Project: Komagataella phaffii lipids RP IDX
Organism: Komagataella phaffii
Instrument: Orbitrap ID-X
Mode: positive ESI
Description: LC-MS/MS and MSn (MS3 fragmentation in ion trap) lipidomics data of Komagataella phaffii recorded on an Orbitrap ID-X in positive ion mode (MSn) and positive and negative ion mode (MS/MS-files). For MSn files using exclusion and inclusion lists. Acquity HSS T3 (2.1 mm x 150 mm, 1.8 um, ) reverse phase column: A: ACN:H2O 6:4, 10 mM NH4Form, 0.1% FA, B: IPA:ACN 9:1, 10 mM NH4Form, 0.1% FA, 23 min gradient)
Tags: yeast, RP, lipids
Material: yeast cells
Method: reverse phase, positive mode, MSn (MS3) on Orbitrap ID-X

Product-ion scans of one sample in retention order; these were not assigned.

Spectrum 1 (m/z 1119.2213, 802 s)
148.958  39, 168.971  12, 221.061  31, 225.114  10, 284.990  11, 299.214  11, 355.377  17, 565.066  11, 595.035  17, 611.158  28, 671.295  13, 683.067  11, 683.966  16, 684.877  13, 728.848  14, 729.596  22, 729.911  17, 731.026  41, 744.853  10, 817.142  17, 818.001  30, 818.835  15, 819.185  14, 892.831  11, 906.210  29, 907.124  100, 981.266  13, 995.184  13

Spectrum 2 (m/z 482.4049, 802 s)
89.070  26, 133.063  37, 151.016  8, 177.081  10, 283.200  100, 283.726  5, 464.532  5, 465.498  7

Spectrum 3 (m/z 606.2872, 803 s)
88.883  35, 133.080  57, 164.935  35, 327.310  26, 439.733  35, 470.864  34, 518.338  100, 561.435  81, 589.655  41

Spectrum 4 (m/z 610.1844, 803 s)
149.034  5, 221.120  20, 267.005  4, 281.052  12, 284.984  10, 298.999  9, 355.072  100, 355.854  4, 401.023  7, 415.066  8

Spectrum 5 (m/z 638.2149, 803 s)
105.978  30, 199.087  41, 217.899  94, 242.838  62, 248.130  45, 255.308  36, 268.918  73, 281.062  46, 299.088  43, 325.908  27, 355.260  29, 358.828  39, 365.165  25, 365.910  51, 434.015  43, 438.438  76, 503.211  71, 558.376  62, 593.779  100, 621.417  41

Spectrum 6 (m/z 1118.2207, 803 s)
148.959  17, 167.026  12, 221.196  11, 225.002  8, 239.027  14, 282.925  9, 299.068  12, 400.869  10, 415.008  11, 475.113  32, 488.992  11, 534.832  20, 594.901  58, 609.049  22, 654.842  12, 668.885  19, 682.786  19, 683.805  7, 714.968  11, 728.893  100, 729.348  13, 729.904  12, 743.108  47, 756.848  12, 816.975  57, 905.145  98, 905.998  10, 922.636  10

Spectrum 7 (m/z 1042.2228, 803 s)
149.029  59, 166.908  13, 221.013  69, 223.069  15, 224.903  9, 238.783  14, 281.177  15, 299.066  27, 355.105  13, 358.918  15, 400.869  10, 460.978  35, 488.900  17, 534.962  33, 563.281  11, 595.024  36, 608.948  51, 609.967  12, 654.852  37, 655.225  9, 669.028  92, 743.019  100, 757.002  48, 831.017  68, 844.837  10, 845.231  42, 919.204  45, 1011.792  13

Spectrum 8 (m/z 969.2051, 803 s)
148.882  35, 220.979  19, 225.152  38, 281.158  39, 284.967  18, 299.051  64, 299.961  46, 301.093  22, 342.912  34, 344.766  19, 354.947  100, 355.985  66, 356.818  22, 359.833  20, 370.950  41, 400.912  35, 416.939  19, 474.853  33, 475.891  22, 476.926  42, 488.943  26, 490.857  21, 563.171  30, 605.388  23, 624.893  19, 638.960  30, 759.242  20, 847.052  42

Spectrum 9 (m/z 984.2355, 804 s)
149.070  48, 166.919  10, 221.115  73, 224.998  11, 239.045  35, 280.964  28, 355.149  11, 400.965  12, 429.018  13, 460.852  27, 489.108  13, 534.853  13, 535.182  24, 549.101  19, 594.926  100, 608.946  17, 668.898  48, 669.265  12, 682.892  25, 683.247  21, 683.889  10, 697.156  9, 738.824  9, 757.011  51, 771.076  28, 772.344  13, 844.991  15, 845.298  20

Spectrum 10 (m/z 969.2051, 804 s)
145.009  18, 150.902  23, 212.005  24, 223.064  27, 299.062  36, 355.070  100, 371.102  61, 372.101  35, 491.055  29, 554.650  25, 565.073  36, 625.995  28, 678.186  32, 913.685  33, 953.177  30

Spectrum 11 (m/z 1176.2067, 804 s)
148.966  25, 167.065  15, 221.119  45, 223.017  92, 225.023  82, 226.889  26, 239.080  29, 358.934  17, 400.911  19, 415.020  29, 429.217  12, 460.852  36, 534.949  59, 594.893  22, 608.963  18, 655.056  13, 668.972  49, 728.918  53, 743.039  100, 788.938  35, 802.780  13, 806.696  15, 817.060  33, 876.937  42, 891.011  48, 965.134  87, 979.113  18, 1053.141  18

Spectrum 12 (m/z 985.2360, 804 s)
148.984  50, 166.909  31, 221.133  78, 222.061  35, 224.938  37, 280.895  44, 295.234  22, 301.027  17, 357.065  22, 460.856  29, 462.824  39, 535.956  45, 537.090  36, 594.995  21, 595.736  50, 596.069  58, 596.881  50, 597.238  27, 668.934  28, 669.856  61, 670.913  100, 683.988  29, 685.044  53, 758.256  29, 758.996  41, 797.418  18, 847.133  57, 935.302  22

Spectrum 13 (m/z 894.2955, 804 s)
149.042  11, 221.097  11, 222.202  18, 280.955  13, 284.970  33, 285.995  10, 297.009  14, 298.962  33, 299.948  23, 300.989  15, 342.058  14, 355.050  100, 356.085  71, 356.990  65, 358.211  22, 361.066  21, 371.019  26, 372.083  23, 373.095  57, 374.138  18, 416.146  19, 430.028  21, 431.219  30, 432.127  22, 445.104  13, 447.361  11, 505.059  15, 772.273  21

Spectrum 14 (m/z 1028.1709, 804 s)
149.095  23, 167.106  39, 221.115  44, 225.000  33, 226.923  22, 284.807  23, 354.929  52, 358.771  26, 399.988  19, 400.786  21, 415.067  20, 475.023  22, 535.110  56, 594.790  65, 609.236  21, 683.201  16, 697.157  31, 714.847  35, 729.093  28, 742.972  37, 802.942  46, 816.948  70, 891.035  43, 904.686  22, 905.069  100, 923.126  23, 980.362  17, 993.007  19

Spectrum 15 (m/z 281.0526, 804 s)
56.983  34, 82.969  54, 88.947  63, 90.980  100, 94.995  25, 104.920  78, 129.039  21, 133.068  89, 135.876  32, 144.963  30, 146.833  38, 151.173  26, 152.955  27, 163.064  41, 167.200  22, 179.095  20, 204.945  16, 207.043  31, 221.177  64, 238.897  49, 245.251  35, 253.073  74, 264.017  88

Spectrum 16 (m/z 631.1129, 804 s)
128.131  38, 132.997  89, 255.130  46, 313.931  64, 456.832  75, 467.273  64, 534.919  100, 591.491  93

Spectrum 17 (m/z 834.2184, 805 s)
149.022  66, 166.922  11, 221.064  75, 223.019  20, 239.045  17, 240.146  8, 281.077  11, 285.041  13, 299.012  29, 355.003  62, 356.948  11, 400.942  18, 415.156  14, 418.979  14, 460.770  16, 461.091  12, 489.052  23, 534.989  100, 535.930  14, 548.841  12, 549.193  28, 608.981  11, 623.135  31, 636.965  8, 697.082  22, 710.982  16, 711.325  15, 799.151  13

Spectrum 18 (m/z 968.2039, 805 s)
148.925  21, 221.016  17, 222.881  10, 281.023  28, 284.903  23, 298.711  9, 299.094  25, 340.994  8, 355.015  100, 358.904  27, 371.213  38, 400.846  16, 414.877  19, 415.188  17, 418.967  32, 428.977  20, 474.984  28, 489.055  25, 505.158  11, 535.058  9, 549.019  32, 562.962  7, 563.285  14, 579.294  13, 594.873  8, 608.831  8, 756.923  9, 845.104  8

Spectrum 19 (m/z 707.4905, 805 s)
274.163  14, 298.049  12, 298.824  16, 403.811  7, 445.344  10, 495.380  21, 495.703  11, 496.057  10, 551.315  100, 552.271  8, 606.396  10, 607.395  72, 607.751  12, 608.401  8, 663.463  93, 664.289  31, 664.820  6

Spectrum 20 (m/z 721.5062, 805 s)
154.927  13, 163.938  6, 176.935  7, 395.479  7, 416.953  7, 533.723  7, 605.632  12, 606.545  100, 687.156  6

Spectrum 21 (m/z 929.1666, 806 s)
244.225  100, 453.797  65, 569.114  50, 599.077  54, 602.486  34, 839.707  63

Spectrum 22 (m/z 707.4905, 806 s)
213.163  5, 322.144  5, 335.763  5, 426.818  6, 539.368  5, 586.750  6, 638.827  6, 663.457  16, 707.496  100

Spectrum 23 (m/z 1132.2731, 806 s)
149.042  66, 166.864  29, 221.079  59, 225.089  30, 238.994  31, 280.999  28, 284.896  32, 344.995  21, 355.120  53, 356.155  21, 414.934  25, 474.914  29, 534.960  35, 535.990  40, 550.017  22, 564.164  31, 595.935  40, 609.018  22, 656.004  27, 668.947  33, 669.925  43, 742.902  32, 743.961  100, 758.004  39, 818.294  21, 832.041  63, 920.035  28, 920.376  32

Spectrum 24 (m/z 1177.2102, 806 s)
149.027  73, 221.001  71, 223.042  62, 224.980  84, 419.059  31, 536.993  28, 595.880  34, 596.776  27, 609.046  24, 611.015  45, 656.944  48, 657.593  26, 669.862  33, 670.780  34, 715.967  23, 728.854  24, 729.181  25, 730.920  28, 745.096  39, 788.856  28, 802.932  32, 803.963  30, 804.937  25, 819.035  26, 864.951  28, 878.784  23, 967.066  100, 981.074  29

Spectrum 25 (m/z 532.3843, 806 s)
89.099  15, 133.068  29, 165.101  6, 177.151  8, 233.219  6, 277.245  8, 321.246  8, 403.244  29, 515.393  100, 515.863  5

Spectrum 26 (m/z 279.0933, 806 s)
56.953  1, 91.017  1, 136.910  1, 148.982  11, 165.116  1, 167.049  5, 178.017  1, 178.861  2, 181.058  1, 195.056  5, 201.250  2, 211.047  1, 219.116  10, 220.085  1, 222.954  12, 223.857  1, 232.803  1, 233.104  2, 251.039  9, 261.084  2, 279.093  100

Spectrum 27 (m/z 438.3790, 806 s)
71.012  4, 89.110  30, 133.050  49, 151.086  10, 177.092  6, 216.807  9, 221.056  8, 239.065  100, 421.274  6

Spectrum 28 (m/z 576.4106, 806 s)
86.962  6, 89.043  23, 121.005  19, 133.058  27, 148.984  7, 177.085  14, 190.870  7, 193.190  6, 195.041  20, 228.228  5, 233.215  21, 235.182  7, 244.923  9, 277.221  23, 279.045  8, 285.248  8, 321.287  12, 341.220  14, 379.037  13, 394.154  7, 436.787  5, 441.058  10, 447.222  10, 448.812  5, 531.408  6, 541.313  13, 559.292  100, 559.661  43

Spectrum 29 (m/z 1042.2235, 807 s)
149.037  55, 166.980  30, 221.084  59, 222.095  31, 225.040  25, 239.155  17, 299.137  20, 355.135  21, 400.989  19, 460.936  20, 474.994  18, 534.950  43, 535.949  59, 595.837  19, 609.039  29, 609.984  31, 654.916  20, 655.842  38, 668.946  60, 670.019  100, 743.000  44, 744.024  80, 757.970  53, 831.078  28, 832.107  78, 846.156  21, 919.918  21, 920.244  20

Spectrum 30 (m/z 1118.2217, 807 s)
148.972  56, 221.060  70, 238.964  25, 299.084  28, 415.125  22, 461.084  20, 462.056  16, 535.969  34, 594.960  40, 595.889  52, 609.945  17, 612.949  17, 668.966  23, 670.032  37, 683.931  25, 728.804  17, 730.001  96, 742.881  23, 744.074  41, 803.974  15, 817.004  74, 817.920  88, 818.240  60, 892.108  32, 904.952  42, 905.853  44, 906.157  100, 924.112  30

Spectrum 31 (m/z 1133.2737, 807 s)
149.036  39, 166.906  19, 221.071  100, 222.126  37, 225.009  28, 239.018  19, 341.268  23, 354.944  40, 461.011  22, 462.906  18, 475.029  30, 475.962  16, 477.073  23, 534.932  37, 535.963  39, 597.013  17, 624.968  24, 638.860  21, 668.875  15, 670.885  20, 697.175  15, 745.010  60, 759.099  25, 819.081  26, 831.123  17, 833.033  33, 906.930  21, 921.217  64

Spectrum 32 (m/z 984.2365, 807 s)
149.000  58, 166.935  27, 221.077  100, 225.085  43, 239.013  33, 281.117  7, 299.003  18, 354.993  21, 355.301  16, 359.083  7, 401.083  18, 415.162  16, 460.843  41, 478.529  9, 534.990  44, 548.975  21, 594.980  94, 609.022  30, 623.100  20, 668.973  85, 669.361  18, 669.890  7, 683.042  51, 757.026  43, 771.088  28, 780.684  10, 845.112  36, 933.208  9

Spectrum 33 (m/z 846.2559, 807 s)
149.016  5, 219.169  5, 223.043  8, 225.098  11, 236.852  14, 281.122  7, 284.951  22, 293.055  33, 297.093  4, 298.971  15, 340.901  4, 355.151  100, 358.910  10, 367.106  34, 371.042  27, 429.029  14, 429.396  8, 429.865  4, 441.006  9, 441.664  5, 445.270  14, 503.000  9, 589.175  8

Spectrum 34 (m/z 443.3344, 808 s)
71.079  9, 85.043  12, 89.108  10, 121.118  10, 129.067  11, 133.010  11, 147.169  8, 163.164  4, 164.992  4, 177.004  5, 185.191  9, 203.034  11, 209.168  10, 269.057  5, 271.201  4, 277.081  4, 315.106  100, 315.691  8, 426.959  5, 427.333  87

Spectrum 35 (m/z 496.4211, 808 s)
71.064  6, 78.935  5, 84.877  6, 89.121  64, 105.051  9, 120.925  9, 133.159  67, 164.899  12, 176.997  19, 209.126  9, 257.151  8, 271.122  22, 283.199  100, 292.924  9, 311.270  19, 319.816  14, 375.323  21, 461.548  5, 479.253  34

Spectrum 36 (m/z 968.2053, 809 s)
149.024  22, 221.112  8, 223.111  12, 225.010  12, 280.955  15, 284.947  43, 299.047  18, 324.882  7, 355.153  100, 359.059  15, 370.932  33, 371.287  17, 372.122  6, 401.053  26, 415.125  21, 415.782  7, 418.961  16, 429.126  34, 445.128  27, 474.936  30, 489.210  29, 562.924  14, 563.269  11, 637.095  16, 668.846  10, 683.075  10, 775.226  6, 845.225  8

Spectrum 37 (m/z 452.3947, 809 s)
70.998  9, 87.070  5, 88.932  32, 90.883  7, 133.070  31, 162.914  4, 169.173  5, 174.835  6, 176.949  8, 195.083  10, 217.102  18, 225.120  5, 226.990  11, 232.796  8, 239.101  100, 317.048  4, 331.279  4, 375.323  5, 435.223  45, 452.401  54

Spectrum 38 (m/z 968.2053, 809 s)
147.107  16, 147.114  10, 147.120  8, 183.984  7, 223.063  21, 223.937  6, 285.011  8, 289.936  7, 297.082  19, 299.062  25, 355.070  100, 359.028  19, 371.101  77, 415.036  18, 429.089  26, 445.120  21, 448.037  7, 462.992  7, 475.002  13, 478.283  6, 489.055  26, 534.973  10, 563.074  30, 579.103  17, 589.230  7, 637.092  17, 757.024  11, 845.094  13

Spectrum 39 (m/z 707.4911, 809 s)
284.204  8, 292.067  6, 309.900  5, 316.145  6, 465.260  8, 477.993  6, 495.300  13, 495.692  14, 496.559  6, 551.112  24, 551.489  6, 607.473  77, 663.506  100, 664.222  12

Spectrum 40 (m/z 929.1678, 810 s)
197.094  45, 227.140  58, 248.978  74, 267.318  31, 283.267  26, 321.262  36, 355.087  28, 355.879  78, 356.229  31, 377.683  50, 384.820  70, 446.861  52, 551.205  52, 641.719  52, 668.631  100, 669.926  84

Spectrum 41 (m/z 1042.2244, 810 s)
148.999  38, 166.981  8, 221.049  72, 225.007  18, 239.076  15, 281.101  18, 299.130  10, 340.932  9, 354.992  19, 358.980  13, 400.972  16, 419.007  17, 460.870  27, 475.007  18, 489.029  9, 534.934  50, 535.351  10, 595.005  22, 608.953  47, 654.907  37, 668.985  100, 683.004  15, 742.992  94, 743.999  12, 757.138  47, 831.099  94, 845.114  22, 919.133  39

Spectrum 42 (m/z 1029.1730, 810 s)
148.971  29, 167.045  9, 226.898  11, 283.152  22, 298.018  9, 341.896  11, 344.846  10, 345.183  13, 360.926  12, 367.183  9, 401.959  14, 403.173  11, 416.928  17, 431.072  13, 537.150  9, 549.176  9, 551.480  14, 594.911  13, 595.979  22, 610.752  12, 729.776  12, 744.925  50, 819.029  100, 833.063  12, 842.448  20, 894.174  9, 907.106  51, 925.086  18

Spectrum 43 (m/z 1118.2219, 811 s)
221.146  36, 221.909  38, 239.159  34, 345.010  37, 475.082  51, 534.909  50, 548.917  37, 561.706  24, 594.897  34, 595.938  50, 610.038  22, 668.888  42, 670.049  38, 715.875  33, 729.059  23, 730.005  100, 743.998  94, 745.239  21, 803.035  69, 803.899  79, 818.075  57, 891.049  43, 891.789  21, 892.184  39, 906.188  91, 920.144  22, 923.908  24, 994.116  21

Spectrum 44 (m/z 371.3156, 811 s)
71.076  13, 72.946  6, 110.989  40, 129.035  100, 147.018  79, 177.080  4, 241.202  6, 259.196  5, 355.002  9

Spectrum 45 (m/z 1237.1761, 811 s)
148.979  29, 221.024  23, 359.058  16, 400.910  32, 460.679  19, 462.854  30, 535.846  27, 537.076  22, 549.088  20, 612.979  17, 669.770  20, 716.939  15, 775.848  17, 804.715  17, 848.886  32, 850.972  22, 864.765  40, 937.221  21, 937.889  24, 938.931  35, 953.010  43, 1025.955  18, 1027.008  100, 1041.150  24, 1058.276  17, 1115.126  79, 1158.729  15, 1186.900  23

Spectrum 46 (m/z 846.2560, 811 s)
266.859  15, 293.013  23, 325.038  14, 340.917  11, 341.252  18, 353.080  10, 355.077  22, 367.107  31, 371.061  56, 429.148  18, 441.122  20, 443.023  14, 444.918  18, 445.236  11, 500.951  12, 515.095  15, 550.070  9, 573.670  10, 641.876  21, 663.281  25, 669.862  9, 683.880  16, 709.879  33, 723.300  13, 758.081  40, 810.433  9, 811.244  100, 829.509  9

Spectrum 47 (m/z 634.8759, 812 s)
90.981  7, 159.088  8, 227.005  100, 294.848  17, 362.115  11, 362.936  30, 430.883  4, 589.619  5

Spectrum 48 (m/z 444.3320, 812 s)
85.073  5, 89.126  9, 111.119  6, 128.854  6, 133.133  33, 146.965  5, 164.792  4, 177.073  4, 203.030  23, 233.140  7, 269.214  8, 287.264  5, 299.227  5, 315.134  45, 330.704  5, 427.323  100, 427.808  5

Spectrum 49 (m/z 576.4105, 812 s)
88.930  47, 120.946  10, 130.981  16, 133.075  100, 176.969  23, 194.976  29, 227.022  17, 234.912  9, 237.242  15, 243.054  13, 253.075  19, 259.104  12, 277.338  90, 303.071  13, 312.199  18, 324.093  16, 370.119  10, 371.057  12, 393.410  22, 418.502  16, 441.115  23, 447.386  31, 535.929  10, 559.049  35, 559.441  73

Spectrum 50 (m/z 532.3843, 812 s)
120.977  33, 130.914  8, 133.118  51, 142.976  11, 151.046  15, 158.957  10, 164.858  27, 165.167  24, 176.845  10, 209.237  29, 217.189  7, 221.109  33, 277.171  53, 277.901  11, 321.012  27, 329.199  22, 331.199  10, 353.184  17, 403.350  97, 464.878  10, 471.568  20, 497.502  9, 514.060  7, 515.263  100, 517.850  11

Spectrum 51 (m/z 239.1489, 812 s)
56.933  12, 73.038  8, 89.043  100, 97.007  8, 132.931  9, 150.837  6, 153.878  6, 162.855  21, 174.932  7, 176.972  5, 179.228  6, 179.988  8, 220.970  7, 222.083  17
